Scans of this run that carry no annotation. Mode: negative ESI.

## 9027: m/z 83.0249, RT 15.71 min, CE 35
over 15%: m/z 83.0246 72.7320 71.3421 67.2606 65.8033 65.0141 64.2270 63.0924 55.6887 54.1662

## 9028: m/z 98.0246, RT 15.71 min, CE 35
over 15%: m/z 95.8497 95.5800 93.1463

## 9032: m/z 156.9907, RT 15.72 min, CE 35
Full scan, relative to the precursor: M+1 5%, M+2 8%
over 15%: m/z 59.0135

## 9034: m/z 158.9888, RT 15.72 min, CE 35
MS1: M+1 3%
over 15%: m/z 59.0135
up to 15%: m/z 61.0177 60.0168

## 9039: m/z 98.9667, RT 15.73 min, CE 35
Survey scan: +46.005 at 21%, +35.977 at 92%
over 15%: m/z 93.4242 78.5650 76.2363 71.5609 70.1373 62.0481 60.9926 59.0133 51.3400

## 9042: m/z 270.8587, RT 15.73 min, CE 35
over 15%: m/z 234.0968 218.8578 187.1489 119.9509 59.0133 54.9124

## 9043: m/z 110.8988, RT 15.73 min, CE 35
over 15%: m/z 87.8940 83.5629 77.5726 65.7817 53.1851 51.5901

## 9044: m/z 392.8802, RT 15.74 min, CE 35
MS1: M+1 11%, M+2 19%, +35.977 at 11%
over 15%: m/z 184.5453 184.4932 128.0582 109.6123 94.2014 79.6836 75.8438 67.3741 59.0134 53.3188

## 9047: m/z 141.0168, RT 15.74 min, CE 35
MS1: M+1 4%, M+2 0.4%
over 15%: m/z 59.0135

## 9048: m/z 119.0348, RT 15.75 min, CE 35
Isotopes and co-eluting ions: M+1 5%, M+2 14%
over 15%: m/z 59.0135

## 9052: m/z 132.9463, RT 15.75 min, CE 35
over 15%: m/z 128.0360 71.0133 59.0136

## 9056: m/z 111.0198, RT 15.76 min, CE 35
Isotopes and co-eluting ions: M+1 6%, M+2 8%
over 15%: m/z 111.0194 95.7574 93.2325 91.2298 84.5629 64.4682 64.2098 61.9579

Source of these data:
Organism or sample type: Vibrio cholerae
Instrument: Thermo Fusion Orbitrap
Study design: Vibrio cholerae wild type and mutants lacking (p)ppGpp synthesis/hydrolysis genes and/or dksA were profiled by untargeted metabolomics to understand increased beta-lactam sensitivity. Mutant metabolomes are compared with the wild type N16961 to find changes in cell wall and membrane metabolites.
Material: bacterial cells
Method: hilic neg
Strain: N16961 background
Title: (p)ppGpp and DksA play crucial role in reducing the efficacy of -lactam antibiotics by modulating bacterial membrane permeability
